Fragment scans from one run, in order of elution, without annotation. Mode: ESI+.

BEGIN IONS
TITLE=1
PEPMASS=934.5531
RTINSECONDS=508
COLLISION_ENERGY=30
669.4854 100
852.5532 39
146.9817 36
184.0736 32
793.4782 29
855.1515 18
387.9208 17
406.3503 17
177.9386 16
END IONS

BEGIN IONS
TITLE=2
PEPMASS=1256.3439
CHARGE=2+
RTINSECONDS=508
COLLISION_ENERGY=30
184.0730 100
669.4879 30
793.4791 19
852.5421 19
528.3488 16
670.4882 11
184.0933 9
185.0756 8
830.5697 8
524.3184 8
198.0923 7
396.6264 7
1648.0266 6
END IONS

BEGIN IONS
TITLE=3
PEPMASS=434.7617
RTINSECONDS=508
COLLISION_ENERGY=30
345.2111 100
341.1817 95
155.8008 79
149.0975 78
181.9061 77
70.9859 73
112.9957 70
END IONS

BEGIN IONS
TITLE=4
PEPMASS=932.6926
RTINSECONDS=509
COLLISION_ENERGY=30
184.0740 100
551.1901 45
116.9142 44
244.4530 40
133.3875 38
181.4420 38
END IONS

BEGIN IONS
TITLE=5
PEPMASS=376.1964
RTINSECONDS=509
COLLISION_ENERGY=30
78.0020 100
70.9988 98
99.0438 97
55.0336 95
END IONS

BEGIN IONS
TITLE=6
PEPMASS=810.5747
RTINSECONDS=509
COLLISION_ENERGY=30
184.0735 100
618.1727 29
520.3126 26
104.4219 25
END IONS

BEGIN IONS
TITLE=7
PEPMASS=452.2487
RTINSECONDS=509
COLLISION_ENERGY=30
89.9330 100
110.9499 97
388.6741 97
196.1927 95
126.9630 95
133.0867 94
161.8332 88
347.7641 87
138.1751 87
306.9216 84
164.0390 84
196.2228 84
151.0264 84
178.8028 82
158.0186 80
221.7968 80
316.9427 79
113.0655 79
END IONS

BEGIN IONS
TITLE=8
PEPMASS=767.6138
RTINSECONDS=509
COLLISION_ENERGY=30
184.0731 100
185.0765 11
146.1173 3
86.0962 2
767.6108 2
END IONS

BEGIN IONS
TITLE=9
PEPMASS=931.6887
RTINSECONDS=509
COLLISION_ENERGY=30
184.0737 100
132.1931 77
205.5013 77
187.6811 75
367.6300 71
361.6939 71
END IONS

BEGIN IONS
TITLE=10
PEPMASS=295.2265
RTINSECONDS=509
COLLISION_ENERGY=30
165.9679 100
192.2208 84
109.3276 83
57.3789 78
END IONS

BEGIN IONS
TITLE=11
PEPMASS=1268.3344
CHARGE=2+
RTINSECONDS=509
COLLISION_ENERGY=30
669.4835 100
852.5470 67
670.4879 63
853.5555 61
793.4818 55
794.4822 23
566.3647 14
698.5850 13
693.8479 12
END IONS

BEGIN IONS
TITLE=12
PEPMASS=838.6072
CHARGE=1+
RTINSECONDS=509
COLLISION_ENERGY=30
184.0731 100
780.5646 3
201.5113 2
END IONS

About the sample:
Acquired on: Thermo Orbitrap ID-X Tribrid
Run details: method: positive mode lipidomics, C18; run type: pooled QC; chromatography: Reversed phase; Thermo Accucore Vanquish C18+ UHPLC (100 x 2.1mm, 1.5um); material: Worms
Project: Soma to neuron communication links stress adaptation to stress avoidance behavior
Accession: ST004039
